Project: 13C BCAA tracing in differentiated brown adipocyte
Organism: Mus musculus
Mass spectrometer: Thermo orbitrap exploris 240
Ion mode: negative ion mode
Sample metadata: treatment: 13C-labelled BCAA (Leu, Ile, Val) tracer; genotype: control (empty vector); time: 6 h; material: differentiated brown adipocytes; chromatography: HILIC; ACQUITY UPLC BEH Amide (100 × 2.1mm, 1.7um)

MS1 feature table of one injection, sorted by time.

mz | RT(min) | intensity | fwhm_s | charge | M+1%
133.0782 | 2.66 | 1.4e5 | 22 | - | -
257.0155 | 2.66 | 1.4e5 | 21 | - | -
510.2919 | 2.66 | 1.2e5 | 17 | - | -
86.9903 | 2.66 | 1.2e5 | 15 | - | -
356.1712 | 2.66 | 1.1e5 | 12 | - | -
383.9398 | 2.66 | 1.1e5 | 16 | - | -
391.9820 | 2.66 | 1.1e5 | 22 | - | -
323.9161 | 2.66 | 1.0e5 | 14 | - | -
86.9925 | 2.66 | 1.0e5 | 12 | - | -
206.9438 | 2.66 | 9.3e4 | 7 | - | -
244.8974 | 2.66 | 7.6e4 | 16 | - | -
93.9729 | 2.66 | 7.5e4 | 12 | - | -
307.9420 | 2.68 | 3.6e5 | 20 | - | -
498.2896 | 2.68 | 2.5e5 | 16 | - | -
357.9823 | 2.68 | 2.1e5 | 18 | - | -
202.0614 | 2.68 | 1.2e5 | 11 | - | -
203.0885 | 2.68 | 1.1e5 | 15 | - | -
202.0580 | 2.68 | 1.0e5 | 14 | - | -
293.0418 | 2.68 | 8.8e4 | 13 | - | -
201.0585 | 2.68 | 8.3e4 | 8 | - | -
314.9367 | 2.68 | 8.3e4 | 9 | - | -
373.9563 | 2.68 | 7.7e4 | 12 | - | -
234.9697 | 2.68 | 7.0e4 | 23 | - | -
195.9454 | 2.69 | 3.1e5 | 22 | - | -
280.9231 | 2.69 | 1.2e5 | 19 | - | -
268.0215 | 2.69 | 1.2e5 | 20 | - | -
227.0927 | 2.69 | 1.2e5 | 23 | - | -
172.9898 | 2.69 | 1.1e5 | 10 | - | -
305.9435 | 2.69 | 1.0e5 | 14 | - | -
126.9051 | 2.69 | 1.0e5 | 11 | - | -
332.9625 | 2.69 | 1.0e5 | 11 | - | -
411.1506 | 2.69 | 8.5e4 | 10 | - | -
416.0218 | 2.69 | 8.4e4 | 64 | - | -
228.0450 | 2.69 | 7.5e4 | 28 | - | -
227.2018 | 2.69 | 7.4e4 | 38 | - | -
243.8994 | 2.69 | 7.3e4 | 22 | - | -
223.0824 | 2.71 | 5.2e5 | 11 | - | -
203.0861 | 2.71 | 3.9e5 | 21 | - | -
171.0430 | 2.71 | 2.8e5 | 10 | - | -
238.9384 | 2.71 | 2.2e5 | 20 | - | -
136.0882 | 2.71 | 1.1e5 | 16 | - | -
202.0975 | 2.71 | 8.5e4 | 8 | - | -
307.0050 | 2.72 | 1.1e6 | 20 | 1 | 15
195.0876 | 2.72 | 7.4e5 | 9 | 1 | 9
131.0714 | 2.72 | 3.9e5 | 30 | - | -
203.0867 | 2.72 | 3.4e5 | 17 | - | -
87.0155 | 2.72 | 2.8e5 | 4 | - | -
105.0194 | 2.72 | 2.4e5 | 10 | - | -
254.9654 | 2.72 | 2.1e5 | 23 | - | -
187.9605 | 2.72 | 1.8e5 | 23 | - | -
86.9957 | 2.72 | 1.8e5 | 6 | - | -
87.0295 | 2.72 | 1.4e5 | 7 | - | -
202.0958 | 2.72 | 1.1e5 | 20 | - | -
247.0896 | 2.72 | 1.0e5 | 21 | - | -
202.1052 | 2.72 | 9.9e4 | 20 | - | -
275.0861 | 2.72 | 8.3e4 | 4 | - | -
499.2928 | 2.72 | 7.7e4 | 16 | - | -
408.8931 | 2.72 | 7.2e4 | 24 | - | -
87.0134 | 2.74 | 2.7e5 | 17 | - | -
322.9790 | 2.74 | 2.2e5 | 20 | - | -
99.0087 | 2.74 | 1.7e5 | 10 | - | -
285.0105 | 2.74 | 1.6e5 | 19 | - | -
323.1979 | 2.74 | 8.4e4 | 15 | - | -
173.0400 | 2.74 | 8.3e4 | 9 | - | -
86.9747 | 2.74 | 8.1e4 | 17 | - | -
112.9993 | 2.74 | 7.4e4 | 12 | - | -
202.0848 | 2.75 | 9.8e5 | 10 | - | -
266.0600 | 2.75 | 3.0e5 | 20 | - | -
113.9914 | 2.75 | 2.7e5 | 8 | - | -
267.0723 | 2.75 | 2.4e5 | 11 | - | -
239.0774 | 2.75 | 2.0e5 | 13 | - | -
316.9212 | 2.75 | 1.3e5 | 15 | - | -
250.0569 | 2.75 | 1.3e5 | 10 | - | -
204.9467 | 2.75 | 9.9e4 | 22 | - | -
341.0404 | 2.75 | 9.4e4 | 18 | - | -
229.9450 | 2.75 | 8.5e4 | 25 | - | -
417.0027 | 2.77 | 2.1e5 | 20 | - | -
197.0569 | 2.77 | 2.0e5 | 38 | - | -
165.0782 | 2.77 | 2.0e5 | 9 | - | -
237.0553 | 2.77 | 1.1e5 | 8 | - | -
96.9601 | 2.77 | 8.2e4 | 41 | - | -
176.0023 | 2.78 | 4.4e5 | 12 | - | -
177.0227 | 2.78 | 3.6e5 | 20 | - | -
202.0636 | 2.78 | 1.3e5 | 11 | - | -
215.0328 | 2.78 | 1.2e5 | 10 | - | -
202.1088 | 2.78 | 8.2e4 | 6 | - | -
285.1193 | 2.78 | 7.8e4 | 11 | - | -
86.9879 | 2.79 | 1.1e5 | 10 | - | -
139.9910 | 2.79 | 1.1e5 | 21 | - | -
138.9861 | 2.79 | 9.9e4 | 10 | - | -
137.9824 | 2.79 | 7.1e4 | 11 | - | -
112.0041 | 2.81 | 2.1e5 | 72 | - | -
166.0146 | 2.81 | 1.3e5 | 45 | - | -
482.2608 | 2.81 | 7.9e4 | 13 | - | -
202.0853 | 2.82 | 9.2e5 | 13 | - | -
294.0833 | 2.82 | 7.1e5 | 11 | - | -
84.0091 | 2.82 | 4.1e5 | 5 | 1 | 12
202.0880 | 2.82 | 3.2e5 | 18 | - | -
80.9652 | 2.82 | 1.6e5 | 29 | - | -
483.2728 | 2.82 | 1.4e5 | 15 | 1 | 51
304.0053 | 2.82 | 1.2e5 | 9 | - | -
184.9858 | 2.82 | 1.1e5 | 32 | - | -
86.0248 | 2.84 | 2.3e5 | 23 | - | -
127.0013 | 2.84 | 2.0e5 | 23 | - | -
79.9573 | 2.84 | 1.7e5 | 31 | - | -
163.0400 | 2.84 | 1.4e5 | 7 | - | -
144.9674 | 2.85 | 5.5e5 | 27 | - | -
237.0617 | 2.85 | 4.3e5 | 19 | 1 | 13
159.0299 | 2.85 | 3.4e5 | 10 | - | -
481.2573 | 2.85 | 2.6e5 | 15 | - | -
229.0204 | 2.85 | 2.3e5 | 21 | - | -
269.0628 | 2.87 | 4.3e5 | 10 | 1 | 13
242.0438 | 2.87 | 3.7e5 | 10 | - | -
244.9981 | 2.87 | 2.4e5 | 20 | - | -
244.0408 | 2.87 | 1.5e5 | 9 | - | -
284.1071 | 2.87 | 9.2e4 | 10 | - | -
114.0197 | 2.88 | 2.6e5 | 11 | - | -
179.0375 | 2.88 | 2.5e5 | 17 | - | -
262.0570 | 2.88 | 2.2e5 | 24 | - | -
113.9914 | 2.88 | 2.2e5 | 4 | - | -
202.0893 | 2.88 | 2.0e5 | 8 | - | -
323.1073 | 2.88 | 1.3e5 | 9 | - | -
295.0865 | 2.88 | 1.2e5 | 11 | - | -
272.9931 | 2.88 | 1.1e5 | 16 | - | -
218.9887 | 2.88 | 1.1e5 | 12 | - | -
279.0099 | 2.90 | 1.6e5 | 21 | - | -
289.9023 | 2.90 | 1.0e5 | 23 | - | -
202.0910 | 2.90 | 8.9e4 | 8 | - | -
160.9413 | 2.90 | 8.6e4 | 27 | - | -
95.0250 | 2.90 | 7.3e4 | 36 | - | -
418.0689 | 2.91 | 1.1e5 | 10 | - | -
185.0223 | 2.92 | 1.8e5 | 31 | - | -
289.1018 | 2.94 | 1.1e5 | 18 | - | -
283.1037 | 2.95 | 6.1e5 | 11 | - | -
253.0315 | 2.95 | 1.2e5 | 37 | - | -
251.0151 | 2.96 | 1.5e5 | 13 | - | -
149.0278 | 2.96 | 1.4e5 | 7 | - | -
258.0834 | 2.96 | 1.2e5 | 11 | - | -
307.0299 | 2.96 | 8.6e4 | 7 | - | -
251.0775 | 2.96 | 7.0e4 | 9 | - | -
76.0396 | 2.98 | 9.9e5 | 3 | - | -
241.0930 | 2.98 | 1.6e5 | 11 | - | -
166.0145 | 2.98 | 1.4e5 | 7 | - | -
238.0934 | 2.98 | 9.8e4 | 10 | - | -
305.0234 | 2.98 | 7.4e4 | 16 | - | -
117.0194 | 2.99 | 5.9e5 | 11 | - | -
143.0714 | 2.99 | 1.9e5 | 11 | - | -
282.0094 | 2.99 | 1.4e5 | 8 | - | -
214.0292 | 2.99 | 9.6e4 | 65 | - | -
279.0348 | 2.99 | 7.1e4 | 7 | - | -
179.0350 | 3.01 | 1.1e5 | 5 | - | -
173.0819 | 3.01 | 9.8e4 | 13 | - | -
237.0438 | 3.01 | 8.3e4 | 9 | - | -
84.0091 | 3.02 | 4.9e5 | 25 | - | -
320.0738 | 3.02 | 2.4e5 | 8 | - | -
293.0549 | 3.02 | 1.2e5 | 8 | - | -
117.0194 | 3.03 | 6.4e5 | 12 | - | -
159.0299 | 3.03 | 6.1e5 | 21 | 1 | 8
257.0781 | 3.03 | 3.2e5 | 7 | - | -
91.0400 | 3.03 | 2.0e5 | 11 | - | -
143.9915 | 3.03 | 1.7e5 | 18 | - | -
332.1467 | 3.03 | 1.3e5 | 11 | - | -
128.0176 | 3.03 | 1.2e5 | 7 | - | -
75.0362 | 3.03 | 9.8e4 | 7 | - | -
72.0091 | 3.03 | 8.2e4 | 27 | - | -
156.9909 | 3.05 | 3.2e5 | 21 | - | -
254.9612 | 3.05 | 1.3e5 | 16 | - | -
310.1162 | 3.05 | 1.1e5 | 11 | - | -
163.0401 | 3.05 | 9.1e4 | 16 | - | -
281.0892 | 3.05 | 8.5e4 | 10 | - | -
122.0726 | 3.06 | 9.2e5 | 7 | - | -
177.0405 | 3.06 | 8.5e5 | 24 | - | -
117.0558 | 3.06 | 4.2e5 | 8 | - | -
365.1173 | 3.06 | 1.2e5 | 7 | - | -
503.2071 | 3.06 | 1.1e5 | 5 | - | -
232.9248 | 3.07 | 1.9e5 | 17 | - | -
485.1601 | 3.07 | 1.3e5 | 7 | - | -
240.0362 | 3.09 | 4.2e5 | 48 | - | -
403.0999 | 3.09 | 1.6e5 | 7 | - | -
166.0146 | 3.09 | 1.5e5 | 16 | - | -
158.0611 | 3.09 | 1.4e5 | 32 | - | -
392.0895 | 3.09 | 1.2e5 | 11 | - | -
124.9841 | 3.09 | 1.2e5 | 58 | - | -
239.9702 | 3.09 | 9.8e4 | 21 | - | -
179.0351 | 3.09 | 8.4e4 | 9 | - | -
172.9579 | 3.10 | 6.0e5 | 18 | - | -
204.0666 | 3.10 | 4.2e5 | 7 | 1 | 13
287.0862 | 3.10 | 4.1e5 | 14 | 1 | 18
99.0088 | 3.10 | 3.9e5 | 24 | - | -
190.0180 | 3.10 | 2.7e5 | 7 | - | -
300.0397 | 3.10 | 2.5e5 | 15 | - | -
389.1150 | 3.10 | 2.1e5 | 8 | 1 | 21
243.0962 | 3.10 | 1.6e5 | 20 | - | -
169.0618 | 3.10 | 1.2e5 | 11 | - | -
267.1087 | 3.10 | 1.0e5 | 11 | - | -
104.0619 | 3.10 | 8.6e4 | 11 | - | -
371.1111 | 3.10 | 7.0e4 | 11 | - | -
129.0194 | 3.11 | 2.3e5 | 24 | - | -
106.0411 | 3.11 | 2.2e5 | 26 | - | -
235.9738 | 3.11 | 1.2e5 | 24 | - | -
201.0256 | 3.13 | 7.3e5 | 21 | - | -
267.0907 | 3.13 | 1.6e5 | 28 | - | -
156.0014 | 3.13 | 1.4e5 | 25 | - | -
203.0232 | 3.13 | 1.1e5 | 21 | - | -
314.9280 | 3.13 | 8.7e4 | 17 | - | -
259.0438 | 3.13 | 7.2e4 | 20 | - | -
149.0456 | 3.14 | 2.5e5 | 21 | - | -
223.0201 | 3.14 | 2.3e5 | 18 | - | -
99.0064 | 3.14 | 1.4e5 | 17 | - | -
101.9809 | 3.14 | 1.2e5 | 22 | - | -
196.9943 | 3.14 | 1.2e5 | 16 | - | -
179.0381 | 3.16 | 3.6e5 | 21 | - | -
119.0170 | 3.16 | 2.4e5 | 22 | - | -
209.9690 | 3.16 | 1.7e5 | 9 | - | -
209.0667 | 3.16 | 1.6e5 | 12 | - | -
232.9791 | 3.16 | 9.7e4 | 16 | - | -
341.1449 | 3.17 | 2.0e5 | 9 | 1 | 15
236.9924 | 3.17 | 1.8e5 | 16 | - | -
135.0452 | 3.17 | 1.2e5 | 21 | - | -
109.0408 | 3.17 | 1.2e5 | 23 | - | -
299.0065 | 3.17 | 8.0e4 | 14 | - | -
159.1027 | 3.18 | 1.1e5 | 13 | - | -
235.1817 | 3.18 | 8.7e4 | 23 | - | -
129.0558 | 3.20 | 3.5e5 | 12 | - | -
121.0507 | 3.20 | 2.0e5 | 7 | - | -
181.0718 | 3.20 | 1.6e5 | 7 | - | -
225.9268 | 3.20 | 1.6e5 | 38 | - | -
162.9399 | 3.20 | 1.5e5 | 22 | - | -
204.9245 | 3.20 | 1.3e5 | 34 | - | -
202.0268 | 3.20 | 1.0e5 | 34 | - | -
223.0588 | 3.20 | 7.2e4 | 5 | - | -
97.0659 | 3.21 | 2.7e5 | 7 | - | -
167.8364 | 3.21 | 2.4e5 | 4 | - | -
94.9251 | 3.22 | 8.1e5 | 2 | - | -
116.9725 | 3.22 | 3.9e5 | 17 | - | -
177.9056 | 3.22 | 1.6e5 | 5 | - | -
118.9696 | 3.22 | 1.3e5 | 7 | - | -
135.9210 | 3.22 | 1.2e5 | 7 | - | -
365.0705 | 3.22 | 1.2e5 | 15 | - | -
179.9026 | 3.22 | 1.0e5 | 5 | - | -
198.9078 | 3.22 | 8.9e4 | 6 | - | -
128.0102 | 3.22 | 8.1e4 | 4 | - | -
121.9441 | 3.24 | 3.9e5 | 7 | - | -
223.0824 | 3.24 | 3.8e5 | 7 | 1 | 13
173.0041 | 3.24 | 1.9e5 | 4 | - | -
192.9586 | 3.24 | 1.6e5 | 6 | - | -
344.1194 | 3.24 | 1.6e5 | 12 | - | -
176.9811 | 3.24 | 1.3e5 | 6 | - | -
195.9454 | 3.24 | 1.1e5 | 6 | - | -
182.9501 | 3.24 | 8.6e4 | 7 | - | -
331.1169 | 3.24 | 8.3e4 | 4 | - | -
317.1011 | 3.25 | 5.7e5 | 7 | 1 | 10
304.1128 | 3.25 | 5.0e5 | 6 | 1 | 17
370.1075 | 3.25 | 4.4e5 | 6 | - | -
150.8867 | 3.25 | 3.3e5 | 6 | - | -
176.0387 | 3.25 | 2.8e5 | 13 | - | -
498.2897 | 3.25 | 2.8e5 | 5 | 1 | 32
260.0348 | 3.25 | 2.2e5 | 8 | - | -
171.8887 | 3.25 | 1.9e5 | 6 | - | -
228.0282 | 3.25 | 1.8e5 | 13 | - | -
223.0290 | 3.25 | 1.4e5 | 5 | - | -
247.0217 | 3.25 | 1.3e5 | 10 | - | -
210.8423 | 3.25 | 1.3e5 | 5 | - | -
225.0260 | 3.25 | 1.2e5 | 4 | - | -
228.0096 | 3.25 | 1.1e5 | 11 | - | -
199.0018 | 3.25 | 1.1e5 | 12 | - | -
154.8808 | 3.25 | 1.1e5 | 5 | - | -
173.8857 | 3.25 | 9.7e4 | 7 | - | -
329.1528 | 3.25 | 9.6e4 | 14 | - | -
208.8454 | 3.25 | 9.6e4 | 5 | - | -
268.8011 | 3.25 | 8.6e4 | 5 | - | -
367.1079 | 3.25 | 8.1e4 | 4 | - | -
350.0812 | 3.25 | 8.1e4 | 6 | - | -
170.8333 | 3.25 | 7.7e4 | 11 | - | -
269.9895 | 3.25 | 7.7e4 | 4 | - | -
168.9142 | 3.25 | 7.2e4 | 7 | - | -
233.9184 | 3.25 | 7.1e4 | 4 | - | -
323.1074 | 3.27 | 6.5e5 | 3 | - | -
130.9573 | 3.27 | 3.8e5 | 9 | - | -
128.9992 | 3.27 | 3.5e5 | 6 | - | -
152.8837 | 3.27 | 3.1e5 | 6 | - | -
359.0835 | 3.27 | 2.4e5 | 2 | - | -
130.9963 | 3.27 | 2.1e5 | 7 | - | -
481.2574 | 3.27 | 1.9e5 | 3 | - | -
132.9544 | 3.27 | 1.6e5 | 9 | - | -
184.0286 | 3.27 | 1.4e5 | 8 | - | -
161.0357 | 3.27 | 1.3e5 | 20 | - | -
256.9943 | 3.27 | 1.0e5 | 4 | - | -
231.0278 | 3.27 | 9.2e4 | 7 | - | -
311.1018 | 3.27 | 9.2e4 | 7 | - | -
301.0698 | 3.27 | 9.1e4 | 5 | - | -
340.0888 | 3.27 | 8.8e4 | 5 | - | -
168.8576 | 3.27 | 8.4e4 | 5 | - | -
166.8605 | 3.27 | 7.9e4 | 6 | - | -
220.9712 | 3.27 | 7.6e4 | 13 | - | -
108.9020 | 3.28 | 5.5e5 | 9 | - | -
96.9221 | 3.28 | 4.2e5 | 8 | - | -
110.8991 | 3.28 | 3.7e5 | 7 | - | -
332.0593 | 3.28 | 3.3e5 | 15 | 1 | 15
96.9698 | 3.28 | 2.7e5 | 11 | - | -
226.0125 | 3.28 | 2.5e5 | 15 | - | -
165.8374 | 3.28 | 2.1e5 | 11 | - | -
163.8403 | 3.28 | 2.1e5 | 14 | - | -
229.0121 | 3.28 | 1.2e5 | 14 | - | -
98.9668 | 3.28 | 9.6e4 | 13 | - | -
197.0386 | 3.28 | 8.6e4 | 5 | - | -
155.9112 | 3.29 | 5.7e5 | 8 | - | -
134.8947 | 3.29 | 5.5e5 | 6 | - | -
202.0738 | 3.29 | 3.6e5 | 11 | - | -
146.8668 | 3.29 | 3.4e5 | 11 | - | -
144.8697 | 3.29 | 3.0e5 | 11 | - | -
128.8922 | 3.29 | 1.9e5 | 21 | - | -
171.8318 | 3.29 | 1.6e5 | 7 | - | -
159.9055 | 3.29 | 9.4e4 | 11 | - | -
175.0013 | 3.29 | 7.0e4 | 9 | - | -
127.0168 | 3.31 | 9.2e5 | 17 | - | -
116.0040 | 3.31 | 4.7e5 | 11 | - | -
157.9082 | 3.31 | 3.7e5 | 13 | - | -
169.8336 | 3.31 | 3.7e5 | 18 | - | -
118.0010 | 3.31 | 2.9e5 | 11 | - | -
148.8639 | 3.31 | 1.3e5 | 9 | - | -
217.1290 | 3.31 | 1.1e5 | 4 | - | -
162.8425 | 3.31 | 9.1e4 | 10 | - | -
198.9347 | 3.31 | 9.0e4 | 10 | - | -
211.1087 | 3.31 | 8.4e4 | 6 | - | -
100.0040 | 3.32 | 8.9e5 | 11 | 1 | 3
305.0968 | 3.32 | 8.0e5 | 4 | 1 | 17
509.2887 | 3.32 | 7.7e5 | 3 | 1 | 27
167.8367 | 3.32 | 4.1e5 | 16 | - | -
341.0728 | 3.32 | 2.3e5 | 4 | 1 | 23
130.8893 | 3.32 | 2.1e5 | 24 | - | -
171.0042 | 3.32 | 1.7e5 | 11 | - | -
169.0072 | 3.32 | 1.6e5 | 12 | - | -
287.0906 | 3.32 | 1.2e5 | 10 | - | -
200.9318 | 3.32 | 1.0e5 | 8 | - | -
283.0403 | 3.32 | 9.4e4 | 5 | - | -
129.0139 | 3.33 | 2.9e5 | 22 | - | -
282.0337 | 3.33 | 7.5e4 | 7 | - | -
280.0369 | 3.35 | 1.9e5 | 7 | - | -
483.2730 | 3.35 | 1.6e5 | 4 | - | -
222.0105 | 3.35 | 1.4e5 | 10 | - | -
202.0726 | 3.36 | 4.5e5 | 9 | - | -
202.0865 | 3.36 | 2.3e5 | 5 | - | -
224.0075 | 3.36 | 2.1e5 | 10 | - | -
279.0513 | 3.36 | 1.5e5 | 5 | - | -
226.0047 | 3.36 | 9.9e4 | 8 | - | -
802.0054 | 3.36 | 8.4e4 | 20 | - | -
281.0256 | 3.36 | 7.7e4 | 5 | - | -
193.9791 | 3.37 | 9.2e5 | 20 | - | -
215.0328 | 3.37 | 6.7e5 | 11 | 1 | 8
370.1076 | 3.37 | 3.7e5 | 3 | - | -
481.2573 | 3.37 | 2.9e5 | 3 | - | -
229.1346 | 3.37 | 2.1e5 | 4 | - | -
837.3411 | 3.37 | 1.9e5 | 19 | - | -
97.9650 | 3.37 | 1.6e5 | 16 | - | -
836.6756 | 3.37 | 1.6e5 | 19 | - | -
354.9855 | 3.37 | 1.5e5 | 16 | - | -
355.9839 | 3.37 | 1.5e5 | 19 | - | -
250.9765 | 3.37 | 1.3e5 | 20 | - | -
409.9859 | 3.37 | 1.2e5 | 18 | - | -
347.0814 | 3.37 | 1.2e5 | 5 | - | -
210.9317 | 3.37 | 1.1e5 | 20 | - | -
171.8319 | 3.37 | 1.1e5 | 15 | - | -
299.9857 | 3.37 | 9.3e4 | 18 | - | -
785.6697 | 3.37 | 8.0e4 | 11 | - | -
659.3315 | 3.37 | 7.4e4 | 17 | - | -
800.6745 | 3.37 | 7.2e4 | 21 | - | -
676.9996 | 3.37 | 7.1e4 | 19 | - | -
225.0981 | 3.39 | 5.9e5 | 10 | 1 | 9
208.9346 | 3.39 | 3.2e5 | 20 | - | -
248.9794 | 3.39 | 2.0e5 | 19 | - | -
695.3331 | 3.39 | 2.0e5 | 18 | - | -
303.9799 | 3.39 | 1.7e5 | 19 | - | -
785.0035 | 3.39 | 1.2e5 | 18 | - | -
199.9704 | 3.39 | 1.2e5 | 20 | - | -
426.9881 | 3.39 | 1.0e5 | 8 | - | -
286.9122 | 3.39 | 9.6e4 | 6 | - | -
202.0884 | 3.39 | 9.5e4 | 12 | - | -
358.1270 | 3.39 | 8.7e4 | 11 | - | -
110.9169 | 3.39 | 8.6e4 | 19 | - | -
357.9810 | 3.39 | 7.4e4 | 19 | - | -
490.4894 | 3.39 | 7.4e4 | 16 | - | -
552.6598 | 3.39 | 7.2e4 | 18 | - | -
834.6787 | 3.39 | 7.0e4 | 10 | - | -
333.0916 | 3.40 | 2.8e5 | 4 | - | -
836.0097 | 3.40 | 2.3e5 | 17 | - | -
328.4846 | 3.40 | 2.1e5 | 19 | - | -
694.0018 | 3.40 | 1.8e5 | 18 | 1 | 20
462.9894 | 3.40 | 1.6e5 | 20 | - | -
696.6645 | 3.40 | 1.4e5 | 19 | - | -
269.0507 | 3.40 | 1.3e5 | 8 | - | -
246.9823 | 3.40 | 1.2e5 | 18 | - | -
697.3303 | 3.40 | 1.1e5 | 18 | - | -
500.9877 | 3.40 | 1.1e5 | 18 | - | -
517.9900 | 3.40 | 9.1e4 | 19 | - | -
428.3195 | 3.40 | 8.8e4 | 19 | - | -
463.9877 | 3.40 | 8.4e4 | 16 | - | -
489.4910 | 3.40 | 7.9e4 | 21 | - | -
87.9726 | 3.41 | 8.6e5 | 20 | - | -
197.9733 | 3.41 | 5.9e5 | 20 | - | -
